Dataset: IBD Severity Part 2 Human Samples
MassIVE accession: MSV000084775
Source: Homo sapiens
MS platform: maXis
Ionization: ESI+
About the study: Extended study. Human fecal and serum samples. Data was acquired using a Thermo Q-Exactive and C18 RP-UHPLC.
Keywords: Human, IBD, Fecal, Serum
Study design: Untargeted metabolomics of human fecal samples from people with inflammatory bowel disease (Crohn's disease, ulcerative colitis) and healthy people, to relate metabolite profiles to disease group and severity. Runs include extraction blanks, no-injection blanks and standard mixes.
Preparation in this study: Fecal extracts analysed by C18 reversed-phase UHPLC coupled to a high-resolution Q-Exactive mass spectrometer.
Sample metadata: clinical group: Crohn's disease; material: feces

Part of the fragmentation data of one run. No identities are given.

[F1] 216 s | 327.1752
    (91.054 3)
    (103.054 9)
    (115.053 2)
    (117.070 3)
    (122.035 7)
    (131.048 29)
    (137.059 100)
    (138.062 5)
    (145.064 8)
    (157.064 4)
    (163.075 25)
    (175.074 4)
    (177.090 6)
    (187.076 2)
    (189.089 4)
    (208.090 2)
    (229.122 3)
    (255.137 4)

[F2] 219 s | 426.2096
    (86.098 4)
    (87.101 4)
    (89.059 4)
    (124.075 6)
    (138.059 5)
    (152.068 4)
    (157.133 4)
    (255.115 13)
    (266.127 4)
    (273.124 66)
    (274.138 4)
    (301.129 23)
    (302.142 6)
    (339.060 3)
    (408.145 5)
    (423.204 9)
    (423.708 11)
    (426.215 100)

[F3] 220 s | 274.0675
    (106.029 25)
    (115.054 26)
    (129.056 29)
    (134.022 31)
    (140.048 21)
    (141.056 19)
    (142.063 22)
    (157.053 59)
    (170.059 65)
    (172.075 59)
    (185.046 100)
    (198.055 44)
    (199.060 23)
    (200.069 84)
    (201.072 19)
    (226.048 19)
    (228.065 89)
    (256.059 70)

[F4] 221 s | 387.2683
    (130.064 3)
    (176.943 3)
    (178.120 21)
    (205.130 100)
    (206.132 11)
    (273.976 3)
    (312.912 3)

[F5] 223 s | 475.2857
    (70.065 38)
    (71.065 1)
    (72.080 9)
    (120.080 51)
    (121.084 6)
    (136.074 1)
    (164.071 2)
    (183.147 6)
    (217.133 3)
    (219.150 13)
    (220.154 3)
    (229.154 100)
    (230.157 14)
    (245.129 1)
    (247.143 2)
    (376.219 2)
    (377.225 1)
    (397.162 4)

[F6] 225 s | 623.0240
    (289.947 4)
    (290.926 4)
    (331.953 9)
    (333.946 4)
    (351.960 7)
    (393.976 9)
    (395.964 4)
    (413.972 9)
    (415.971 12)
    (455.989 15)
    (457.987 4)
    (475.996 15)
    (477.990 31)
    (478.987 4)
    (540.007 81)
    (541.008 9)
    (558.016 31)
    (623.032 100)

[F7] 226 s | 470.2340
    (86.095 5)
    (90.974 4)
    (124.073 5)
    (164.070 10)
    (165.076 3)
    (182.081 11)
    (229.156 4)
    (284.124 3)
    (317.120 5)
    (367.140 4)
    (420.157 16)
    (421.157 8)
    (436.150 3)
    (438.165 42)
    (439.165 16)
    (447.096 6)
    (467.234 7)
    (470.241 100)

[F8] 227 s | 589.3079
    (86.095 4)
    (133.085 13)
    (177.110 4)
    (215.137 6)
    (229.154 4)
    (358.207 5)
    (503.591 4)
    (515.076 4)
    (546.032 4)
    (586.299 27)
    (586.807 10)
    (587.306 7)
    (589.312 100)

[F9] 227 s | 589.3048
    (89.058 3)
    (177.111 4)
    (199.097 2)
    (200.138 3)
    (215.137 3)
    (227.176 3)
    (308.148 3)
    (356.214 3)
    (384.205 2)
    (396.067 2)
    (437.233 3)
    (464.043 3)
    (466.221 2)
    (586.305 8)
    (586.803 4)
    (587.306 9)
    (587.805 5)
    (589.313 100)

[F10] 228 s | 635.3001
    (261.152 4)
    (288.128 4)
    (299.135 5)
    (319.120 5)
    (326.194 4)
    (343.165 100)
    (344.172 35)
    (375.115 8)
    (466.233 8)
    (467.258 5)
    (497.051 4)
    (510.218 5)
    (511.248 5)
    (523.110 4)
    (633.342 28)
    (635.305 16)

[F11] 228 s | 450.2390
    (166.084 6)
    (311.102 21)
    (312.109 19)
    (328.108 4)
    (329.112 92)
    (330.121 100)
    (357.116 4)
    (375.128 7)
    (436.180 7)
    (447.244 8)
    (448.115 4)
    (448.231 17)
    (450.241 54)

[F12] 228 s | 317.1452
    (93.069 4)
    (106.064 18)
    (107.072 4)
    (120.080 8)
    (124.075 5)
    (132.080 9)
    (134.060 31)
    (135.066 9)
    (136.075 5)
    (148.075 100)
    (149.081 8)
    (150.090 2)
    (166.086 59)
    (167.088 4)
    (176.070 13)
    (194.081 29)
    (195.086 2)
    (231.149 3)

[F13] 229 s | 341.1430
    (147.065 7)
    (148.076 13)
    (162.024 4)
    (165.069 4)
    (194.083 7)
    (217.071 100)
    (218.074 7)
    (251.048 4)
    (285.104 3)
    (295.147 4)
    (323.154 4)

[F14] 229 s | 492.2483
    (89.059 6)
    (120.082 6)
    (229.152 7)
    (230.157 5)
    (242.088 5)
    (249.124 8)
    (260.133 6)
    (321.117 5)
    (357.119 9)
    (365.136 43)
    (366.138 6)
    (375.131 13)
    (398.118 6)
    (412.325 6)
    (422.457 6)
    (428.073 5)
    (489.249 11)
    (492.254 100)

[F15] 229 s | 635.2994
    (148.079 6)
    (166.085 35)
    (167.090 7)
    (273.158 17)
    (301.156 28)
    (319.168 12)
    (343.166 100)
    (344.172 47)
    (357.107 6)
    (375.116 7)
    (455.087 7)
    (469.255 10)
    (480.171 18)
    (498.184 5)
    (510.230 6)
    (512.238 6)
    (605.308 6)
    (633.336 42)

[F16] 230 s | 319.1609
    (96.081 3)
    (106.064 24)
    (107.072 9)
    (120.081 7)
    (124.075 6)
    (132.081 7)
    (134.060 41)
    (135.067 14)
    (136.075 8)
    (138.090 3)
    (148.075 100)
    (149.080 14)
    (166.085 53)
    (167.090 5)
    (176.070 17)
    (177.075 3)
    (194.081 27)
    (195.084 7)

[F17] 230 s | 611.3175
    (86.093 6)
    (89.063 8)
    (133.086 14)
    (177.110 4)
    (185.127 4)
    (186.127 4)
    (239.146 4)
    (242.147 9)
    (265.163 4)
    (270.183 5)
    (327.236 4)
    (454.311 4)
    (591.318 4)
    (593.569 3)
    (608.314 19)
    (608.815 6)
    (609.326 6)
    (611.325 100)

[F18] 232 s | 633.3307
    (133.086 9)
    (301.157 3)
    (305.152 4)
    (338.991 2)
    (344.163 2)
    (349.187 2)
    (480.163 2)
    (481.253 2)
    (622.040 2)
    (622.838 2)
    (630.328 13)
    (630.828 9)
    (631.237 7)
    (631.329 4)
    (631.828 3)
    (633.337 100)

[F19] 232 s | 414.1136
    (121.028 5)
    (151.038 4)
    (161.061 6)
    (241.133 4)
    (294.079 3)
    (295.078 6)
    (322.068 5)
    (364.081 100)
    (365.082 25)
    (366.085 4)
    (382.093 34)
    (383.098 5)

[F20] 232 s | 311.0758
    (65.038 4)
    (92.049 40)
    (93.053 3)
    (108.044 63)
    (109.048 4)
    (110.060 4)
    (125.057 3)
    (127.050 5)
    (141.052 9)
    (154.060 12)
    (155.067 8)
    (156.011 19)
    (156.076 100)
    (157.080 6)
    (173.058 13)
    (218.024 9)
    (230.078 6)
    (245.101 9)

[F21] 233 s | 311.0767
    (65.039 6)
    (80.049 5)
    (92.049 48)
    (93.055 4)
    (108.044 72)
    (109.047 6)
    (127.049 4)
    (141.053 11)
    (154.061 16)
    (155.068 5)
    (156.011 24)
    (156.076 100)
    (157.078 6)
    (173.057 15)
    (218.022 5)
    (230.079 5)
    (245.103 8)
    (311.080 4)

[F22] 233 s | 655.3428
    (89.060 6)
    (133.086 4)
    (177.051 4)
    (177.112 9)
    (199.093 3)
    (212.899 3)
    (283.173 3)
    (287.148 3)
    (305.157 3)
    (393.206 3)
    (482.260 2)
    (506.075 2)
    (611.160 2)
    (622.033 2)
    (652.340 26)
    (652.840 13)
    (653.340 6)
    (655.350 100)

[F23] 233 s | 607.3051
    (229.156 7)
    (330.159 5)
    (343.166 6)
    (344.176 7)
    (358.149 24)
    (359.159 100)
    (360.163 23)
    (464.218 20)
    (465.225 17)
    (466.233 42)
    (467.239 29)
    (468.245 9)
    (482.228 22)
    (483.234 9)
    (484.237 5)
    (589.303 7)
    (591.318 11)
    (592.320 5)

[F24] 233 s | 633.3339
    (89.059 19)
    (131.069 7)
    (133.087 30)
    (139.075 7)
    (177.114 7)
    (199.099 7)
    (221.136 12)
    (250.142 7)
    (287.149 7)
    (333.070 8)
    (480.176 26)
    (481.178 7)
    (498.192 13)
    (603.251 7)
    (630.339 12)
    (630.840 7)
    (631.333 12)
    (633.340 100)

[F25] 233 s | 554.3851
    (86.097 12)
    (151.041 9)
    (161.059 8)
    (197.130 8)
    (199.180 31)
    (227.176 42)
    (229.154 100)
    (230.157 19)
    (253.082 5)
    (254.087 8)
    (285.109 17)
    (326.247 6)
    (328.168 5)
    (328.226 6)
    (385.052 8)
    (424.193 5)
    (430.473 5)
    (449.551 6)

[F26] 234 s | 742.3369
    (180.103 50)
    (181.106 6)
    (257.167 3)
    (301.140 3)
    (303.169 100)
    (304.177 14)
    (311.083 6)
    (317.110 3)
    (333.060 4)
    (355.043 5)
    (375.125 3)
    (440.179 4)

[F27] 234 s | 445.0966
    (86.103 4)
    (160.083 3)
    (264.066 7)
    (307.091 5)
    (325.093 3)
    (337.101 4)
    (351.050 4)
    (353.100 5)
    (365.092 5)
    (375.125 4)
    (381.085 8)
    (385.048 4)
    (409.082 100)
    (410.088 18)
    (411.092 6)
    (427.091 54)
    (428.097 10)
    (429.108 5)

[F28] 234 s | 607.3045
    (330.154 4)
    (331.166 5)
    (333.073 3)
    (343.165 6)
    (358.152 22)
    (359.160 100)
    (360.164 18)
    (421.238 5)
    (454.234 4)
    (464.219 24)
    (465.223 21)
    (466.231 31)
    (467.240 16)
    (468.247 12)
    (482.228 25)
    (483.233 9)
    (589.307 6)
    (591.321 13)

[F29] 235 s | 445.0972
    (80.048 3)
    (247.056 3)
    (258.919 3)
    (264.069 4)
    (288.195 3)
    (302.152 3)
    (310.105 4)
    (353.094 7)
    (357.108 4)
    (375.125 5)
    (381.084 6)
    (409.083 100)
    (410.082 21)
    (411.095 3)
    (427.091 50)
    (428.097 15)
    (433.053 3)
    (445.103 4)

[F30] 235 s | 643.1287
    (89.061 8)
    (214.118 7)
    (311.080 11)
    (319.180 6)
    (333.065 100)
    (334.070 13)
    (335.077 6)
    (349.186 5)
    (357.116 5)
    (363.131 5)
    (375.100 4)
    (450.207 6)
    (524.090 4)
    (530.046 4)
    (565.268 4)

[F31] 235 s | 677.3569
    (133.086 6)
    (177.111 4)
    (239.148 2)
    (287.148 2)
    (300.860 3)
    (341.145 5)
    (342.150 4)
    (357.123 2)
    (368.133 3)
    (375.122 3)
    (491.134 4)
    (517.269 2)
    (666.374 4)
    (674.350 12)
    (674.864 10)
    (675.283 6)
    (675.346 3)
    (677.364 100)

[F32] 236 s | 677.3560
    (89.058 5)
    (133.086 10)
    (177.112 3)
    (217.106 2)
    (243.122 1)
    (300.161 2)
    (319.121 1)
    (319.159 2)
    (327.198 1)
    (349.180 3)
    (525.281 2)
    (666.882 2)
    (673.838 1)
    (674.358 15)
    (674.855 14)
    (675.276 3)
    (675.363 3)
    (677.365 100)

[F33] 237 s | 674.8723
    (89.059 42)
    (133.086 100)
    (134.089 21)
    (177.112 28)
    (221.139 22)
    (230.091 24)
    (239.146 25)
    (261.127 19)
    (349.065 19)
    (349.185 42)
    (363.132 28)
    (393.206 23)
    (481.262 30)
    (500.396 21)
    (512.169 19)
    (528.173 18)
    (638.280 19)
    (666.886 30)

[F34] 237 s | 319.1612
    (83.084 11)
    (106.063 10)
    (107.072 9)
    (108.081 52)
    (120.079 11)
    (124.075 11)
    (126.092 15)
    (134.059 36)
    (135.069 8)
    (136.075 52)
    (148.075 100)
    (149.077 13)
    (150.091 21)
    (166.086 54)
    (168.100 7)
    (176.071 13)
    (194.081 33)
    (196.096 12)

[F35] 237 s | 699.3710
    (86.101 3)
    (133.084 7)
    (159.103 3)
    (177.111 3)
    (221.138 2)
    (287.147 3)
    (331.178 4)
    (419.230 3)
    (437.257 3)
    (438.236 3)
    (481.255 5)
    (506.919 2)
    (644.017 7)
    (696.377 14)
    (696.871 18)
    (697.370 9)
    (697.862 4)
    (699.376 100)

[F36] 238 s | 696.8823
    (89.061 35)
    (133.085 100)
    (175.098 46)
    (177.113 56)
    (183.147 42)
    (217.104 25)
    (261.127 34)
    (305.151 39)
    (331.178 29)
    (358.113 22)
    (385.199 34)
    (415.254 35)
    (477.214 23)
    (483.401 29)
    (543.200 28)
    (573.227 51)
    (596.287 22)
    (629.777 25)

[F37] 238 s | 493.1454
    (117.034 6)
    (124.073 5)
    (145.027 46)
    (159.115 5)
    (173.133 9)
    (175.035 10)
    (177.055 100)
    (178.060 11)
    (189.042 8)
    (193.013 29)
    (194.014 7)
    (269.081 10)
    (279.170 5)
    (295.096 5)
    (297.080 19)
    (325.069 5)
    (347.122 7)
    (365.127 8)

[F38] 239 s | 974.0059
    (343.196 54)
    (440.255 24)
    (609.327 41)
    (626.348 59)
    (763.230 24)
    (800.804 29)
    (802.888 30)
    (802.930 62)
    (803.417 43)
    (838.449 100)
    (839.454 27)
    (886.512 25)
    (887.515 50)
    (913.451 84)
    (914.463 58)
    (965.006 24)

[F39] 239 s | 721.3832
    (131.067 2)
    (133.084 6)
    (155.071 2)
    (177.113 4)
    (217.102 3)
    (243.118 3)
    (244.096 2)
    (327.205 3)
    (344.172 2)
    (547.057 3)
    (573.221 10)
    (618.484 3)
    (710.398 8)
    (710.901 5)
    (718.380 12)
    (718.879 14)
    (719.382 6)
    (721.390 100)

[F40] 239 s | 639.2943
    (120.081 2)
    (259.069 2)
    (288.083 2)
    (330.156 2)
    (333.146 2)
    (345.144 100)
    (346.146 30)
    (347.146 3)
    (356.161 2)
    (357.146 2)
    (470.232 13)
    (485.096 3)
    (514.211 6)
    (515.219 3)
    (602.017 3)
    (637.293 5)
    (639.304 10)

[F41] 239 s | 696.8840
    (89.059 85)
    (113.059 24)
    (133.085 100)
    (177.051 32)
    (186.124 27)
    (195.122 21)
    (221.139 21)
    (226.951 29)
    (250.141 22)
    (254.156 22)
    (463.253 31)
    (465.138 21)
    (470.919 22)
    (471.234 23)
    (523.317 23)
    (543.214 27)
    (543.436 23)
    (573.212 36)

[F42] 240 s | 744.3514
    (124.075 3)
    (133.084 2)
    (180.102 84)
    (181.105 8)
    (182.106 1)
    (301.153 4)
    (303.171 100)
    (304.173 23)
    (305.114 2)
    (305.178 3)
    (317.113 18)
    (318.115 3)
    (442.194 11)
    (443.202 5)
    (482.190 1)
    (607.278 3)
    (608.279 1)

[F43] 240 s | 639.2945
    (166.085 1)
    (180.099 3)
    (344.691 1)
    (345.145 100)
    (346.146 23)
    (347.149 6)
    (356.139 9)
    (357.136 3)
    (468.204 3)
    (469.212 2)
    (470.230 15)
    (471.221 3)
    (480.208 2)
    (514.219 12)
    (515.213 4)
    (602.021 2)
    (637.286 5)
    (639.304 5)

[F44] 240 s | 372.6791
    (124.076 18)
    (126.091 3)
    (138.090 21)
    (180.102 89)
    (181.107 9)
    (281.089 3)
    (287.103 3)
    (299.102 42)
    (300.105 10)
    (303.096 6)
    (303.171 12)
    (305.110 4)
    (309.089 4)
    (317.113 100)
    (318.114 20)
    (353.102 3)

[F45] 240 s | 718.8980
    (89.060 56)
    (133.086 100)
    (173.082 17)
    (177.114 29)
    (195.118 20)
    (221.134 27)
    (267.181 18)
    (331.177 18)
    (348.179 17)
    (371.224 26)
    (393.216 18)
    (507.276 17)
    (571.203 17)
    (613.293 19)
    (644.553 17)
    (701.310 24)
    (717.282 20)
    (718.894 79)

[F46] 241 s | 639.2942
    (180.099 1)
    (345.144 100)
    (346.148 21)
    (347.148 2)
    (470.229 11)
    (471.232 3)
    (514.215 2)
    (515.227 2)

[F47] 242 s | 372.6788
    (120.082 3)
    (124.075 13)
    (138.090 17)
    (145.066 3)
    (177.055 3)
    (179.094 3)
    (180.102 100)
    (181.105 8)
    (285.085 4)
    (299.102 40)
    (300.105 9)
    (301.111 3)
    (303.170 15)
    (305.111 3)
    (309.086 4)
    (317.113 67)
    (318.117 15)
    (319.116 2)

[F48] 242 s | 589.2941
    (343.165 100)
    (344.170 36)
    (345.174 5)
    (450.201 1)
    (464.216 3)
    (465.226 4)
    (466.233 6)
    (467.239 8)
    (468.248 6)
    (469.255 1)
    (589.302 13)

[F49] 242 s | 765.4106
    (89.060 10)
    (111.043 6)
    (133.087 13)
    (177.111 5)
    (349.187 5)
    (353.216 6)
    (375.204 7)
    (393.211 5)
    (464.181 32)
    (465.176 6)
    (644.015 5)
    (698.180 5)
    (754.424 7)
    (755.431 7)
    (762.407 8)
    (762.897 6)
    (763.440 7)
    (765.420 100)

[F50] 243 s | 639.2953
    (327.132 1)
    (345.143 100)
    (346.148 17)
    (347.152 3)
    (469.210 1)
    (470.227 12)
    (471.231 4)
    (472.231 1)
    (480.174 1)
    (511.194 1)
    (514.214 3)
    (515.228 2)
    (639.304 9)

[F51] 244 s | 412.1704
    (107.070 6)
    (174.052 10)
    (175.060 6)
    (180.103 12)
    (237.081 11)
    (238.085 7)
    (248.069 5)
    (250.086 6)
    (266.083 18)
    (294.076 72)
    (295.081 19)
    (311.072 6)
    (329.082 16)
    (347.960 5)
    (394.164 100)
    (395.166 26)
    (396.174 9)
    (412.171 14)

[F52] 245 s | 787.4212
    (89.057 7)
    (133.085 12)
    (155.066 6)
    (177.114 9)
    (239.154 6)
    (380.318 7)
    (525.278 6)
    (588.561 5)
    (615.246 5)
    (644.016 5)
    (697.184 6)
    (697.339 6)
    (776.932 10)
    (784.416 21)
    (784.930 9)
    (785.424 11)
    (787.427 100)

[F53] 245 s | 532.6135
    (133.087 6)
    (180.098 9)
    (303.169 8)
    (305.172 7)
    (349.182 5)
    (481.264 6)
    (498.150 5)
    (525.280 8)
    (530.141 5)
    (530.609 37)
    (530.941 25)
    (532.619 100)

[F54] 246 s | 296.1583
    (81.057 12)
    (83.084 7)
    (110.059 38)
    (124.075 100)
    (125.083 57)
    (126.088 11)
    (136.076 11)
    (164.070 27)
    (211.122 16)
    (212.130 10)
    (225.139 10)
    (269.127 7)
    (270.137 6)
    (271.141 14)
    (272.149 8)
    (283.144 13)
    (285.159 44)
    (286.167 9)

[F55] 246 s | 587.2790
    (343.165 100)
    (344.168 15)
    (464.218 2)
    (465.224 2)
    (466.233 7)
    (467.240 5)

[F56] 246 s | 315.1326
    (68.047 8)
    (96.082 9)
    (110.059 42)
    (123.066 10)
    (124.075 100)
    (125.083 83)
    (126.092 68)
    (127.094 9)
    (163.074 7)
    (165.069 6)
    (167.002 7)
    (185.012 7)
    (219.075 7)
    (224.057 11)
    (244.041 7)
    (254.099 7)
    (262.108 13)
    (299.064 7)

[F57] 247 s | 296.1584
    (96.079 13)
    (110.060 24)
    (124.075 100)
    (125.083 41)
    (126.089 15)
    (136.076 15)
    (164.070 26)
    (179.093 5)
    (180.102 11)
    (211.122 16)
    (212.132 8)
    (225.139 12)
    (270.137 8)
    (271.143 16)
    (282.134 7)
    (283.142 9)
    (285.159 75)
    (286.159 10)

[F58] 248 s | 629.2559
    (177.054 8)
    (343.167 61)
    (345.175 8)
    (381.113 26)
    (382.118 12)
    (399.124 50)
    (400.126 30)
    (401.133 14)
    (468.242 7)
    (505.188 12)
    (506.196 100)
    (507.200 32)
    (524.203 18)
    (525.215 12)
    (591.314 18)
    (615.329 8)
    (622.029 27)
    (626.339 18)

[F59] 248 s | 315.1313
    (83.087 5)
    (95.047 7)
    (96.080 5)
    (98.974 4)
    (110.059 58)
    (124.075 100)
    (125.083 94)
    (126.091 80)
    (127.093 4)
    (166.086 4)
    (187.074 5)
    (196.087 4)
    (242.068 4)
    (255.112 5)
    (301.120 4)
    (309.099 4)
    (313.151 9)
    (315.133 5)

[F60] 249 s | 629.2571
    (343.164 59)
    (344.165 22)
    (381.115 25)
    (382.120 15)
    (383.133 10)
    (399.125 90)
    (400.128 16)
    (401.137 11)
    (466.232 13)
    (480.213 10)
    (505.191 17)
    (506.196 100)
    (507.198 52)
    (524.206 35)
    (591.315 19)
    (592.323 10)
    (622.036 26)
    (629.264 100)
